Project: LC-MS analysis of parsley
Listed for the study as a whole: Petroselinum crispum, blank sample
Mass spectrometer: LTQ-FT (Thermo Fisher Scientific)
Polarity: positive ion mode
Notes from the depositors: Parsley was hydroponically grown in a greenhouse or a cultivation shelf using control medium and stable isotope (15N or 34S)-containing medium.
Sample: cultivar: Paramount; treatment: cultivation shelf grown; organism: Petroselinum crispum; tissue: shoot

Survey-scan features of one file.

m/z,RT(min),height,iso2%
972.6335,102.43,4.3e4,-
714.4134,102.43,3.9e4,-
451.2855,102.43,2.3e4,-
728.4965,102.52,1.2e5,-
833.6252,102.52,9.5e4,-
799.4395,102.59,2.3e5,25
761.4843,102.59,1.7e5,-
970.6111,102.59,9.9e4,-
700.4543,102.59,7.1e4,-
459.3827,102.64,2.0e5,-
352.3209,102.64,1.1e5,-
664.6054,102.64,1.0e5,-
631.4017,102.64,8.7e4,-
565.4064,102.64,5.3e4,-
715.4227,102.64,3.9e4,-
566.4060,102.64,3.3e4,-
603.4342,102.70,8.5e4,-
1286.1685,102.70,7.4e4,-
937.8574,102.70,3.9e4,-
565.5679,102.70,3.3e4,-
584.4183,102.77,8.4e4,-
518.4629,102.77,4.8e4,-
673.2170,102.77,4.3e4,-
736.5363,102.77,3.3e4,-
611.3202,102.84,4.5e4,-
539.2674,102.89,7.9e4,-
869.5575,102.89,7.8e4,-
920.5566,102.97,1.8e5,-
694.5030,102.97,2.8e4,-
942.4821,103.03,9.5e4,-
825.5371,103.03,7.5e4,-
700.4407,103.03,6.2e4,-
843.0953,103.10,5.9e4,-
885.5493,103.17,5.4e4,-
721.3693,103.17,4.0e4,-
561.3778,103.24,5.5e4,-
519.5870,103.24,3.6e4,-
746.5202,103.31,1.8e5,-
221.1535,103.31,1.4e5,-
623.4287,103.31,9.9e4,-
493.3303,103.31,9.4e4,-
299.2004,103.31,6.7e4,-
517.3518,103.39,7.0e4,-
613.6908,103.39,4.7e4,-
483.7230,103.39,4.2e4,-
365.2478,103.39,4.2e4,-
780.5261,103.46,1.5e5,-
631.3988,103.52,2.2e5,-
964.8291,103.52,1.3e5,-
562.9539,103.52,1.1e5,-
612.6461,103.52,7.1e4,-
518.0864,103.52,6.5e4,-
564.7213,103.52,4.8e4,-
599.2663,103.59,1.3e5,-
599.5368,103.59,1.2e5,-
585.4240,103.59,1.0e5,-
599.6109,103.59,7.3e4,-
689.4309,103.59,5.3e4,-
599.0390,103.59,4.5e4,-
632.4055,103.66,1.9e5,-
665.4031,103.66,7.7e4,-
663.3796,103.66,5.6e4,-
630.3848,103.66,5.3e4,-
600.5477,103.66,5.1e4,-
599.7126,103.66,5.0e4,-
600.0129,103.66,3.7e4,-
801.4560,103.74,1.5e5,-
1127.6272,103.74,8.3e4,-
567.4165,103.74,5.6e4,-
563.8388,103.74,5.1e4,-
661.4101,103.81,2.3e5,-
562.0724,103.81,1.3e5,-
962.2388,103.81,1.3e5,-
598.4088,103.81,1.2e5,-
967.4168,103.81,1.1e5,-
779.5138,103.81,1.0e5,-
959.6818,103.81,9.0e4,-
629.3837,103.81,7.2e4,-
563.8329,103.81,6.8e4,-
847.0639,103.81,6.7e4,-
460.7470,103.81,6.6e4,-
520.7137,103.81,6.5e4,-
599.7469,103.81,4.5e4,-
599.1087,103.81,4.2e4,-
600.3227,103.88,1.4e5,-
517.7169,103.88,1.3e5,-
597.3929,103.88,1.3e5,-
516.9722,103.88,9.4e4,-
779.5298,103.88,9.3e4,-
643.4003,103.88,8.4e4,-
748.6437,103.88,8.1e4,-
675.7576,103.88,7.6e4,-
677.0235,103.88,7.5e4,-
119.8848,103.88,6.4e4,-
599.1433,103.88,5.7e4,-
600.1841,103.88,5.4e4,-
599.0743,103.88,4.4e4,-
1165.8254,103.95,1.2e5,-
519.2127,103.95,1.2e5,-
747.0857,103.95,9.1e4,-
561.1953,103.95,8.0e4,-
599.2119,103.95,7.1e4,-
599.0046,103.95,4.1e4,-
613.6927,104.02,4.1e4,-
672.4296,104.08,6.8e4,-
896.7007,104.08,5.2e4,-
393.2038,104.14,2.1e5,-
411.2527,104.14,1.2e5,-
511.3387,104.14,1.0e5,-
563.3870,104.14,4.7e4,-
393.2421,104.20,1.3e5,-
1143.7206,104.20,1.1e5,-
693.4586,104.24,7.7e4,-
993.6205,104.24,5.2e4,-
747.5039,104.30,2.2e5,-
979.6108,104.30,2.2e5,-
940.6007,104.30,2.1e5,-
581.3990,104.30,2.0e5,-
909.5544,104.30,1.2e5,-
619.4279,104.30,7.3e4,-
568.5479,104.35,7.8e4,-
256.2633,104.35,6.0e4,-
297.2899,104.35,5.7e4,-
287.1606,104.35,2.7e4,-
518.4626,104.42,4.2e4,-
663.3864,104.42,4.1e4,-
429.2989,104.42,3.9e4,-
655.3755,104.48,2.1e5,-
895.7000,104.48,8.8e4,-
562.0719,104.48,7.0e4,-
599.2127,104.48,3.6e4,-
999.2899,104.48,3.6e4,-
518.8372,104.48,2.9e4,-
605.4009,104.55,6.9e4,-
734.5259,104.55,4.0e4,-
827.4707,104.63,1.3e5,-
851.2528,104.63,9.1e4,40
585.4159,104.63,8.6e4,-
721.3692,104.63,6.9e4,-
567.4143,104.63,6.4e4,-
751.5296,104.63,6.4e4,-
610.5640,104.63,3.9e4,-
529.3293,104.70,2.1e5,-
651.2804,104.70,2.0e5,-
545.3023,104.70,1.9e5,-
850.2520,104.70,9.4e4,-
666.6024,104.70,9.1e4,-
561.3773,104.70,6.8e4,-
271.1880,104.70,5.0e4,-
864.2691,104.70,2.9e4,-
871.1824,104.76,9.6e4,80
1019.2174,104.76,6.2e4,-
614.7433,104.76,5.3e4,-
1120.6085,104.76,5.1e4,-
1021.2272,104.88,5.9e4,-
735.5347,104.88,3.6e4,-
615.7989,104.88,2.6e4,-
651.1545,104.95,9.1e4,-
851.6339,104.95,5.6e4,-
833.6309,104.95,4.8e4,-
565.1547,104.95,3.1e4,-
249.2054,104.95,2.5e4,-
517.7166,105.00,6.1e4,-
750.2068,105.00,4.7e4,-
643.5843,105.00,4.6e4,-
253.0855,105.19,3.3e4,-
